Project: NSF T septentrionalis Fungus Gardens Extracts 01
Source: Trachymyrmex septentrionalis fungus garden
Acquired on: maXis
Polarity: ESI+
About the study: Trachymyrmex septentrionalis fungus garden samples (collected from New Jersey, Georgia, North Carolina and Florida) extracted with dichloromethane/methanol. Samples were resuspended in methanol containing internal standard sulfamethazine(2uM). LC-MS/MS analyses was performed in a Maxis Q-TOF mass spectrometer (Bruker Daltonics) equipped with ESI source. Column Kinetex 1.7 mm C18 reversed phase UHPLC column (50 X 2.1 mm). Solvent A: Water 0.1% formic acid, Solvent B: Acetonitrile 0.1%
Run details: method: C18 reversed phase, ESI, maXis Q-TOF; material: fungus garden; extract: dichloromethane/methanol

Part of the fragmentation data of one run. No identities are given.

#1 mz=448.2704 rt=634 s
167.9946  100;
448.2735  59;
169.9886  24;
168.9993  14;
446.3842  10;
393.3496  9;
168.0372  8;
179.1787  8;
224.2678  8;
365.3319  7;
217.1626  6;
263.1800  6;
286.2663  6;
399.4057  6;
289.2943  6;
234.1493  6;
191.1071  5;
283.3089  5;
368.2677  5;
398.2115  5;
305.3245  5;
326.2093  5;
359.0248  5;
303.3005  5;
446.4606  5;
207.2171  4;
331.3164  4;
446.2328  4

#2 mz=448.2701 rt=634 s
167.9948  100;
448.2691  48;
168.9959  25;
169.9893  11;
446.3760  11;
233.2251  9;
445.4700  5;
252.1838  4;
343.3312  4;
199.1487  3;
315.3019  3;
225.1566  3;
195.0811  3;
445.3222  3;
247.2463  3;
210.2251  3;
445.3744  3;
227.0495  3;
366.2428  3;
287.2798  3;
320.2201  3;
402.4185  3;
241.1895  3;
297.2555  3;
328.3028  3;
227.1428  3;
184.1231  3;
204.1873  3

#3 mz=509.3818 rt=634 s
295.1687  100;
182.1902  40;
296.1703  20;
254.2475  10;
476.3501  8;
183.1916  6;
394.2772  4;
477.3525  3;
282.2794  3;
207.1165  3;
365.2477  3;
297.1732  3;
366.2563  2;
253.2637  2;
184.1941  2;
478.3621  2;
192.0953  2;
295.1261  2;
509.3872  2;
477.4264  1;
425.4013  1;
325.1757  1;
256.2694  1;
169.9845  1;
210.2421  1;
268.2984  1;
507.4642  1;
489.3971  1

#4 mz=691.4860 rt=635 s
691.4849  100;
565.3395  94;
439.2035  85;
689.5314  63;
551.5028  51;
579.3622  50;
566.3440  42;
580.3611  42;
453.2213  36;
454.2216  33;
552.4998  29;
575.5046  25;
327.0886  24;
576.5024  17;
239.2342  16;
688.5634  15;
328.0804  15;
593.3711  15;
394.3127  14;
567.3508  14;
631.5022  14;
269.2234  13;
209.0282  13;
688.4914  12;
440.2124  12;
580.5707  12;
574.4919  11;
629.2565  11

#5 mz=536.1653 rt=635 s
299.0607  100;
281.0527  39;
344.9791  25;
415.0364  18;
225.0438  12;
301.0628  11;
359.0287  11;
326.9655  10;
239.0949  10;
516.3300  10;
300.0615  9;
221.0878  7;
417.0323  7;
345.9734  6;
341.0223  5;
533.4750  5;
253.2377  5;
534.5021  5;
361.0302  5;
282.2825  5;
483.4898  4;
282.0471  4;
342.0129  4;
504.3127  4;
364.9920  4;
320.1691  4;
235.0955  4;
223.0618  3

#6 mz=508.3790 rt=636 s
282.2810  100;
254.2481  78;
295.1684  76;
182.1904  54;
506.5202  19;
255.2504  17;
476.3586  16;
283.2817  12;
271.2736  10;
310.3136  10;
296.1707  10;
253.2625  9;
505.5038  7;
183.1971  7;
506.4374  7;
242.2809  7;
240.2707  7;
295.3098  7;
463.3989  6;
495.4328  6;
226.2178  6;
365.3193  6;
299.3105  5;
256.2598  5;
335.2367  5;
198.0358  5;
300.0854  5;
169.9907  5

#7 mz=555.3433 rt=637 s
473.2659  100;
555.3417  84;
474.2683  48;
475.2639  19;
432.2668  19;
306.1282  15;
325.1325  14;
259.0373  12;
522.3650  12;
344.1015  11;
262.0266  10;
552.5136  8;
392.3841  7;
552.5565  7;
293.1889  7;
538.4473  6;
456.2386  6;
302.2482  6;
345.1156  6;
316.2897  6;
553.4456  6;
553.5213  6;
552.4631  5;
298.2751  5;
540.4474  5;
356.0634  5;
219.2066  4;
335.2938  4

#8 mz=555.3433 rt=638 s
473.2640  100;
474.2664  44;
555.3417  33;
326.1473  18;
475.2616  13;
344.0939  10;
325.1385  9;
432.2623  8;
262.0248  8;
364.3624  7;
522.3677  7;
201.1648  7;
470.3564  6;
456.2397  6;
257.2318  5;
350.3943  5;
215.0805  5;
341.3080  5;
480.3232  5;
192.0000  5;
528.4442  5;
223.0693  5;
387.2680  5;
239.0471  5;
247.9963  5;
306.2970  5;
523.3694  5;
346.1465  5

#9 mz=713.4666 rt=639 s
713.4652  100;
527.3642  31;
528.3685  14;
693.4996  8;
711.3881  8;
653.5016  8;
401.2236  7;
711.4705  6;
655.4014  6;
567.3455  6;
544.2717  6;
215.0509  5;
373.1609  4;
566.3466  4;
575.5176  4;
238.1225  4;
187.1009  4;
551.5081  4;
453.4176  4;
443.2434  4;
654.5088  4;
595.4827  4;
257.1292  4;
710.3889  4;
195.0076  4;
318.2106  4;
535.4128  4;
692.4749  4

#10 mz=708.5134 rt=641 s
691.4843  100;
565.3424  68;
692.4890  52;
566.3477  41;
706.5204  26;
453.2211  24;
579.3617  23;
327.0749  16;
439.2043  14;
580.3596  10;
706.5775  7;
564.3466  7;
401.2229  7;
594.4073  7;
527.3700  6;
377.1890  6;
564.5098  6;
440.2017  6;
563.3303  5;
593.3903  5;
251.0440  5;
454.2196  4;
378.2983  4;
449.2589  4;
581.3864  4;
567.3408  4;
262.1420  4;
317.2031  4

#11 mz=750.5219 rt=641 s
691.4851  100;
565.3441  76;
692.4800  39;
453.2149  35;
579.3585  15;
327.0784  14;
711.9576  13;
439.2071  12;
566.3532  10;
580.3651  10;
567.3464  9;
328.0873  7;
747.6859  6;
527.3597  6;
467.2285  6;
470.4251  5;
750.5190  5;
693.4993  5;
234.2220  5;
576.5009  5;
733.5270  5;
607.5762  4;
569.5082  4;
282.2783  4;
593.3769  4;
409.2178  4;
251.1616  4;
713.4661  4

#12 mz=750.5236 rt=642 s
691.4836  100;
565.3429  76;
692.4904  46;
579.3608  35;
453.2190  27;
566.3492  17;
327.0731  16;
693.4863  14;
607.5299  11;
580.3620  11;
733.5274  10;
581.3674  8;
439.2060  8;
611.5002  6;
313.2852  6;
593.3702  6;
748.6473  6;
735.5341  5;
748.5692  5;
362.3408  5;
748.4781  5;
454.2107  5;
207.0669  5;
551.3334  4;
690.6600  4;
605.5323  4;
747.6831  4;
177.1589  4

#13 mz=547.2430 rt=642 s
465.1658  100;
466.1690  35;
299.1868  24;
467.1653  15;
381.2701  8;
242.1150  7;
256.1324  7;
468.1715  6;
243.1174  6;
545.4850  6;
397.1010  6;
300.1891  6;
447.1579  5;
228.1380  5;
544.4512  4;
395.0943  4;
432.1949  4;
545.3804  3;
433.1935  3;
465.3016  3;
547.2426  3;
284.2944  3;
237.1497  3;
410.1218  3;
468.3544  3;
465.3801  3;
325.2032  3;
545.4276  3

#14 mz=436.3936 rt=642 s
436.3922  100;
434.2601  15;
337.2715  6;
336.2698  3;
369.2647  3;
329.0539  2;
391.0958  2;
227.1464  2;
297.1656  2;
269.2260  2;
195.1213  2;
171.1221  2;
178.1690  2;
185.1382  2;
329.1867  2;
322.2563  2;
240.1825  2;
169.9953  2;
352.3533  2;
386.3758  2;
310.3219  1;
418.3465  1;
398.3091  1;
249.2374  1;
291.3039  1;
376.2043  1;
273.2376  1;
408.3465  1

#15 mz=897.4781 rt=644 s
563.2234  100;
619.2866  74;
675.3513  42;
564.2269  39;
676.3536  20;
620.3015  19;
415.1786  18;
621.2986  12;
767.3417  9;
513.2526  9;
501.4106  9;
565.2335  8;
677.3576  7;
894.6622  7;
219.1756  7;
731.4172  7;
732.3997  6;
879.4797  6;
895.6903  6;
823.4053  6;
471.2444  6;
436.2339  6;
396.4258  5;
275.2001  5;
599.5009  5;
621.4825  5;
824.4102  5;
895.6160  4

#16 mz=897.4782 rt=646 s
563.2247  100;
619.2888  78;
564.2293  44;
675.3500  43;
415.1775  28;
620.2971  26;
396.4203  15;
732.4199  12;
676.3522  12;
768.3472  9;
621.2986  9;
565.2240  8;
501.3953  7;
471.2271  6;
397.4271  6;
711.2907  6;
894.6636  6;
499.4037  6;
249.1089  5;
895.6501  5;
435.1906  5;
279.1841  5;
731.4031  5;
756.4031  4;
613.4922  4;
296.1904  4;
297.2768  4;
399.2496  4

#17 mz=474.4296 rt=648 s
392.3495  100;
474.4257  66;
393.3560  33;
322.3100  22;
374.3500  15;
472.3957  14;
189.1658  10;
346.3460  10;
255.2140  10;
203.0852  10;
344.2332  9;
225.1230  9;
336.3346  9;
259.2003  8;
220.1434  8;
322.3499  7;
471.4616  7;
259.2464  7;
425.4206  7;
168.9935  7;
175.0516  7;
177.1719  6;
323.3125  6;
404.4110  6;
411.7032  6;
167.9914  6;
323.3620  5;
333.3135  5

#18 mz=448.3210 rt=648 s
448.3220  100;
446.3743  19;
310.1823  19;
446.4352  15;
366.2472  13;
433.2978  11;
289.2892  10;
445.3091  10;
350.2130  10;
385.2336  9;
282.1809  8;
243.1711  8;
331.3360  8;
406.2856  8;
282.2823  7;
349.1901  7;
428.3799  7;
234.2366  6;
446.2352  6;
341.0245  6;
399.4028  6;
351.2316  6;
394.2832  6;
250.2169  5;
254.1170  5;
401.4053  5;
408.2707  5;
294.1472  5

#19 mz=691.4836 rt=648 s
565.3427  100;
691.4881  90;
579.3583  49;
439.2027  48;
453.2193  44;
566.3456  42;
327.0776  39;
689.5029  27;
580.3612  17;
551.5010  16;
575.4990  10;
251.0448  9;
328.0817  9;
563.3368  8;
567.3505  8;
581.3649  7;
377.1866  7;
440.2099  6;
377.3309  6;
454.2193  6;
390.3645  6;
395.3267  5;
277.2084  5;
608.0068  5;
282.2767  5;
252.0553  4;
314.2855  4;
203.1792  4

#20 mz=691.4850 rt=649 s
565.3438  100;
691.4885  79;
453.2180  64;
327.0790  45;
566.3485  34;
579.3644  34;
689.5012  29;
439.1978  25;
563.3438  18;
454.2239  18;
310.3148  10;
580.3542  10;
440.2088  10;
251.0451  9;
328.0827  9;
575.4971  9;
688.5516  8;
576.5050  8;
239.2348  7;
581.3635  7;
332.1479  7;
237.2125  6;
441.2041  6;
377.3028  6;
364.2756  6;
235.2157  6;
247.2387  6;
552.3535  6

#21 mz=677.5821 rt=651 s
675.4824  100;
377.3194  41;
395.3317  29;
359.2979  19;
677.5836  17;
413.3443  11;
560.4722  10;
378.3010  10;
399.3521  9;
219.1729  9;
351.3048  9;
397.3336  8;
209.1954  7;
675.6193  7;
364.3257  7;
396.3192  7;
663.4502  7;
191.1434  6;
257.2384  6;
367.3042  6;
243.2069  6;
282.2938  6;
385.3164  6;
423.3174  6;
180.1043  6;
461.3630  6;
365.1361  6;
576.5148  6

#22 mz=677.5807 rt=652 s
675.4878  100;
378.3206  47;
377.3166  43;
396.3311  31;
359.3137  30;
191.1468  22;
413.3401  22;
395.3218  21;
397.3563  19;
295.2089  15;
217.1950  14;
305.1514  14;
319.2853  13;
510.2425  13;
269.1008  12;
233.1178  12;
393.2331  12;
255.1831  12;
219.1779  12;
512.1376  11;
337.2943  11;
424.3743  10;
560.4880  10;
518.1971  10;
674.5574  10;
675.3956  10;
171.9856  10;
349.2854  10

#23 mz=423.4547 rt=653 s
340.3558  100;
341.3588  20;
284.2889  11;
388.2118  6;
226.2137  6;
421.2008  5;
372.2396  5;
241.1241  5;
377.3593  5;
303.1405  5;
421.2375  4;
254.2507  4;
268.3018  4;
297.2890  4;
420.3604  3;
377.2430  3;
299.7922  2;
345.4217  2

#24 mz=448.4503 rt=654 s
448.4541  100;
366.3718  19;
324.3242  13;
446.3615  12;
401.4290  11;
349.3617  11;
217.1572  9;
280.3002  9;
241.1660  8;
279.2670  8;
282.2656  8;
308.1492  8;
208.2033  8;
205.2051  8;
446.5358  8;
193.1947  7;
348.3600  7;
432.2762  7;
180.1752  6;
184.1656  6;
270.0568  6;
446.3934  6;
199.1867  6;
365.3926  6;
324.3589  6;
224.2019  5;
322.3404  5;
368.2529  5

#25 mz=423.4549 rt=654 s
340.3587  100;
284.2918  55;
423.4558  26;
341.3558  15;
286.2947  13;
215.2212  12;
168.9938  12;
201.2072  9;
268.0947  9;
294.0695  9;
200.2010  9;
298.3238  9;
285.2908  8;
203.1391  8;
421.4227  8;
363.2583  7

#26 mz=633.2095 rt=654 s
466.2243  100;
396.1432  58;
354.0965  56;
410.1587  43;
467.2295  42;
340.0822  36;
633.2057  30;
243.1755  27;
245.1353  24;
259.1526  22;
355.1024  18;
468.2289  15;
398.1506  14;
229.1586  14;
411.1595  11;
397.1421  10;
300.2366  9;
631.5599  9;
376.3118  8;
469.2303  8;
365.3551  8;
193.2040  7;
173.0903  7;
631.4772  7;
438.2320  7;
246.1549  6;
435.2536  6;
246.1250  6

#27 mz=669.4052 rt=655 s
541.3734  100;
527.3617  93;
401.2215  78;
565.3469  74;
327.0775  65;
465.2212  63;
439.2065  57;
592.3613  48;
353.0943  48;
528.3702  40;
591.3575  39;
542.3857  36;
479.2360  34;
669.3989  31;
557.2827  30;
566.3424  27;
416.2359  26;
558.2858  26;
453.2127  24;
402.2328  23;
275.0859  19;
199.0529  18;
543.3885  17;
650.5694  17;
454.2148  16;
364.3515  15;
431.1455  15;
666.6145  15

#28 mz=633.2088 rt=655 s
466.2219  100;
354.0975  76;
396.1435  54;
467.2265  42;
410.1613  38;
633.2098  29;
631.4717  20;
340.0811  18;
187.1120  17;
203.0894  15;
355.0973  13;
397.1457  11;
411.1574  10;
468.2180  8;
299.0623  7;
317.1922  7;
630.5140  7;
299.2248  6;
229.1513  6;
243.1682  6;
195.1144  6;
298.0381  6;
211.0922  5;
555.2001  5;
217.1080  5;
364.3573  5;
248.1096  5;
331.2834  5

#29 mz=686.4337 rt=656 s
669.4033  100;
670.4069  58;
591.3577  40;
565.3432  34;
453.2166  27;
541.3752  24;
557.2806  20;
527.3640  19;
239.0529  18;
439.2019  17;
592.3585  16;
543.2742  14;
221.0429  14;
479.2302  13;
577.3755  12;
667.5112  11;
353.0941  11;
480.2367  11;
544.2626  11;
683.5150  9;
566.3497  9;
671.4113  9;
465.2311  8;
431.1313  7;
328.0768  7;
415.2327  7;
684.4443  7;
432.1433  7

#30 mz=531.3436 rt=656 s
432.2390  100;
404.2434  61;
433.2419  36;
405.2496  17;
406.2390  11;
167.9925  7;
434.2411  6;
431.2503  5;
435.2435  5;
364.3634  4;
407.2433  4;
528.4211  4;
406.1162  4;
426.2488  4;
528.5399  4;
456.3811  3;
234.2598  3;
473.4723  3;
498.4268  3;
296.3369  3;
331.1381  3;
432.3160  3;
373.2857  3;
418.0703  3;
365.3139  3;
430.3579  3;
492.4446  2;
264.2494  2

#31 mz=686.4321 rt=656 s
669.4017  100;
565.3397  62;
670.4124  54;
591.3600  51;
557.2806  37;
221.0440  33;
541.3910  30;
465.2214  29;
543.2692  25;
566.3538  22;
527.3625  22;
563.3476  21;
683.5779  19;
667.5220  19;
592.3627  18;
479.2308  18;
671.4146  17;
241.0731  16;
453.2263  15;
558.2978  14;
439.2024  13;
542.3830  13;
239.0508  13;
684.5159  11;
544.2729  11;
431.1402  10;
257.0657  10;
683.4036  10

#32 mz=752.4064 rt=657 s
709.3791  100;
711.3774  57;
710.3804  41;
565.3439  24;
712.3799  20;
691.4853  19;
579.3557  11;
692.4865  9;
566.3455  8;
713.4633  6;
713.3890  5;
453.2116  5;
439.2070  5;
580.3674  4;
693.4779  4;
693.3417  3;
593.3667  3;
328.0808  3;
327.0748  3;
454.2225  2;
705.5063  2;
750.6245  2;
233.1189  2;
710.2640  2;
567.3437  2;
711.9526  2;
734.5356  2;
607.5256  2

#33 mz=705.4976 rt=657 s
453.2183  100;
579.3632  76;
565.3403  66;
691.4803  65;
705.4940  54;
327.0739  31;
580.3575  29;
703.5121  24;
563.3434  20;
692.4816  18;
566.3475  17;
439.2038  17;
448.2310  16;
703.5570  12;
440.2022  11;
581.3692  10;
437.2083  9;
255.2309  9;
359.0287  8;
271.1104  8;
448.2718  8;
563.5037  8;
355.0713  8;
564.5166  8;
454.2119  7;
577.3443  7;
360.3294  7;
379.3163  7

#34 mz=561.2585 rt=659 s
479.1840  100;
480.1860  33;
313.2036  29;
481.1779  14;
243.1240  10;
395.2776  9;
325.1998  7;
409.0996  7;
426.2517  6;
411.1060  4;
242.1159  4;
492.2589  4;
352.0724  3;
446.1991  3;
340.2226  3;
229.1484  3;
362.3408  3;
482.1839  3;
558.4827  3;
559.3822  3;
256.1365  3;
177.1604  2;
559.4098  2;
380.2563  2;
266.0591  2;
312.2119  2;
559.4854  2;
395.1260  2

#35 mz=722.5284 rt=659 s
579.3587  100;
705.4980  83;
580.3616  52;
706.4996  42;
453.2188  33;
454.2216  21;
720.6050  20;
703.4865  14;
704.4939  13;
283.2615  12;
719.5795  12;
720.5338  12;
577.3398  10;
271.1093  9;
707.5261  9;
564.5023  8;
578.5240  7;
707.4915  7;
215.0503  7;
386.2256  7;
625.5251  7;
579.5499  6;
583.3524  6;
423.1576  5;
581.3660  5;
461.3636  5;
251.0509  5;
458.3353  5

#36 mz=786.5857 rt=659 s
786.5865  100;
309.2774  31;
783.5731  22;
784.5770  20;
310.2845  12;
279.0852  10;
675.4631  10;
705.4952  9;
674.4409  8;
669.4122  8;
783.4650  6;
666.6425  6;
633.5649  6;
283.2594  6;
512.3160  5;
247.2030  5;
263.0966  5;
728.4783  5;
225.1111  5;
241.0797  5;
483.3765  4;
712.8680  4;
238.0782  4;
407.2329  4;
362.3419  4;
764.1859  4;
243.0488  4;
288.1611  4

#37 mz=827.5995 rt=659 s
827.5948  100;
283.2640  18;
309.2783  13;
705.5013  13;
825.5563  10;
305.2456  10;
825.9617  9;
825.6235  9;
579.3589  8;
289.2550  8;
481.3043  8;
340.1778  7;
346.2041  7;
374.3017  6;
746.6056  6;
453.2202  6;
232.2129  6;
310.2827  6;
422.2807  6;
403.2220  6;
189.0908  5;
442.2825  5;
706.5048  5;
579.3943  5;
825.0267  5;
239.1440  5;
549.3782  5;
567.3696  5

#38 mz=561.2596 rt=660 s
479.1813  100;
480.1882  29;
313.2007  19;
481.1793  12;
395.2822  8;
242.1170  7;
409.1001  6;
243.1282  5;
559.5207  4;
482.1734  4;
314.2061  4;
411.1197  3;
446.1998  3;
270.1435  3;
559.4079  3;
447.2038  3;
395.0799  2;
413.3919  2;
480.6698  2;
395.1351  2;
325.2017  2;
364.3384  2;
466.3013  2;
217.0853  2;
252.2771  2;
326.2057  2;
558.5272  2;
185.1335  2

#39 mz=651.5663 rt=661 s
351.2999  100;
369.3097  62;
352.2824  44;
333.2917  32;
387.3238  27;
397.3476  26;
651.5662  21;
237.2222  17;
370.3170  17;
527.3644  15;
398.3441  14;
371.3181  13;
353.2862  10;
401.2258  8;
238.2214  8;
254.2461  8;
275.0872  6;
219.2090  6;
378.3051  5;
309.2960  5;
528.3655  5;
334.2960  5;
649.4752  5;
649.5333  4;
353.3211  4;
310.2930  4;
284.2465  4;
308.2794  4

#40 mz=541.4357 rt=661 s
261.1216  100;
541.4384  97;
401.2785  83;
402.2826  38;
539.4156  19;
281.0208  17;
279.1412  17;
208.9924  16;
208.0894  15;
539.3234  15;
177.1589  14;
203.1796  13;
287.2424  12;
226.2162  12;
523.3968  12;
455.3993  12;
457.1723  12;
217.1993  12;
168.9970  11;
455.3568  11;
335.3170  11;
501.4171  11;
191.0644  10;
317.3068  10;
292.9981  10;
238.1632  10;
304.2967  10;
183.1179  9

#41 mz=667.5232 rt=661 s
527.3627  100;
541.3796  71;
401.2245  45;
402.2285  26;
542.3864  26;
333.2934  23;
369.3085  21;
415.2357  20;
351.2979  18;
352.2802  18;
370.3080  18;
275.0864  18;
528.3672  15;
565.3404  14;
353.1020  12;
434.1666  12;
276.0798  11;
384.3208  11;
529.3826  10;
221.0420  10;
591.3633  10;
393.1462  10;
465.2250  10;
333.2302  9;
197.0803  9;
327.0787  9;
348.3227  9;
499.0338  9

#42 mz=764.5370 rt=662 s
579.3572  100;
705.5004  92;
453.2143  52;
706.5077  49;
580.3650  46;
762.5037  15;
707.5029  15;
703.4854  15;
454.2242  13;
565.3459  12;
727.4818  12;
593.3724  11;
663.5063  11;
704.5178  10;
762.6206  9;
625.5134  9;
709.4708  8;
327.0734  8;
467.3818  8;
451.2488  8;
383.1623  8;
724.3831  7;
464.3567  7;
500.4011  7;
723.4980  7;
290.1371  7;
604.5244  7;
705.5999  7

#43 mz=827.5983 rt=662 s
827.5988  100;
705.4948  19;
283.2624  14;
309.2848  9;
283.2901  9;
684.4453  8;
181.1164  7;
706.4901  7;
825.5523  6;
825.4441  6;
825.6457  6;
778.6838  6;
496.3267  6;
750.6342  6;
271.1140  5;
663.3830  5;
379.0909  5;
745.3769  5;
590.4708  5;
169.1043  5;
261.2094  5;
308.2755  5;
442.1407  5;
305.1565  5;
577.2765  5;
318.0841  5;
581.3547  4;
284.2740  4

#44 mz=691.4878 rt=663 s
689.4951  100;
565.3386  24;
453.2216  21;
577.3721  20;
579.3599  17;
578.3702  12;
327.0821  9;
580.3507  9;
566.3475  9;
439.2019  8;
437.1981  7;
289.2281  7;
575.5118  6;
567.3331  6;
219.1171  5;
564.3449  5;
339.1824  4;
251.0428  4;
578.5067  4;
465.2453  4;
389.3971  4;
676.4579  4;
348.2979  4;
563.3364  4;
191.1416  3;
543.4355  3;
170.1553  3;
329.2446  3

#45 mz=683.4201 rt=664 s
683.4168  100;
579.3609  26;
239.0557  25;
541.3799  19;
557.2872  19;
527.3654  19;
453.2125  17;
431.1522  15;
605.3710  12;
542.3909  12;
327.0744  11;
591.3690  10;
681.5595  10;
667.5136  10;
432.1440  9;
197.1469  9;
241.0817  8;
384.3233  8;
302.2422  8;
597.9316  7;
244.1296  7;
305.3011  7;
607.3809  7;
601.4890  6;
247.1529  6;
521.4832  6;
275.2445  6;
559.3031  6

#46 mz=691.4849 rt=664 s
689.4970  100;
565.3455  35;
453.2176  21;
327.0754  11;
437.1970  11;
566.3422  10;
577.3806  9;
563.3547  9;
579.3621  9;
551.5092  6;
551.5444  5;
674.4252  5;
192.1458  5;
251.0499  4;
518.4993  4;
564.3571  4;
310.2912  4;
578.3720  4;
440.2154  4;
580.3526  4;
214.0790  4;
439.2122  4;
397.3757  4;
442.2787  4;
519.2092  4;
561.3741  4;
465.2434  4;
235.1691  3

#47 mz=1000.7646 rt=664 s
307.2619  100;
308.2659  33;
1000.7652  19;
998.7514  7;
309.2651  7;
439.3347  6;
440.3409  6;
997.7544  5;
848.1390  4;
252.1038  4;
797.6957  4;
669.4062  4;
281.2135  4;
635.1751  4;
219.1040  4;
415.0527  4;
217.1960  4;
261.2158  4;
681.6814  3;
935.7195  3;
175.1418  3;
709.5818  3;
555.4573  3;
670.1907  3;
679.1768  3;
365.0923  3;
689.1889  3;
997.8226  3

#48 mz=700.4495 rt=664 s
683.4176  100;
579.3600  43;
215.0494  39;
684.4338  37;
557.2823  36;
271.1087  25;
605.3789  24;
558.2775  21;
453.2174  19;
191.1439  18;
309.0887  16;
580.3634  13;
327.0746  13;
685.4431  12;
479.2313  11;
448.2458  11;
349.2324  8;
577.3333  8;
377.3327  8;
527.3687  8;
319.2320  7;
606.3951  7;
432.1492  7;
185.1267  6;
351.3051  6;
557.3939  6;
632.4326  6;
477.2127  5

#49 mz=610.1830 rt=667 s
355.0700  100;
299.0610  42;
285.0074  40;
239.0933  36;
356.0709  31;
418.9964  25;
267.0012  23;
400.9856  18;
221.0831  17;
357.0674  15;
300.0635  13;
344.9759  13;
419.9946  12;
268.9753  12;
286.0128  11;
281.0536  11;
373.0782  10;
310.3118  10;
287.0050  8;
240.0978  8;
415.0322  7;
333.2010  6;
282.0505  6;
225.0432  5;
374.0788  5;
345.9777  5;
303.0189  5;
268.0006  5

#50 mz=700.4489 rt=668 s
683.4182  100;
557.2847  56;
579.3593  43;
684.4244  42;
453.2151  41;
605.3741  24;
479.2315  22;
685.4260  18;
431.1489  13;
327.0778  10;
558.2795  10;
432.1506  9;
328.0808  9;
577.3388  9;
580.3708  8;
480.2347  7;
606.3745  7;
434.2927  7;
309.2700  7;
215.0480  6;
454.2220  6;
698.5624  6;
197.1326  5;
501.3990  5;
281.0591  5;
286.1437  5;
597.3849  4;
220.2136  4

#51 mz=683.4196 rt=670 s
579.3588  100;
683.4191  99;
453.2177  95;
479.2325  77;
557.2779  76;
605.3770  75;
353.0943  70;
327.0773  52;
580.3587  47;
454.2196  34;
541.3711  31;
431.1402  29;
480.2296  26;
352.2869  26;
354.0945  19;
351.3047  19;
667.5162  18;
401.2277  17;
606.3859  17;
558.2823  16;
527.3618  15;
377.3346  15;
613.5030  15;
681.5608  14;
328.0826  13;
370.3033  13;
607.3895  13;
680.5759  11
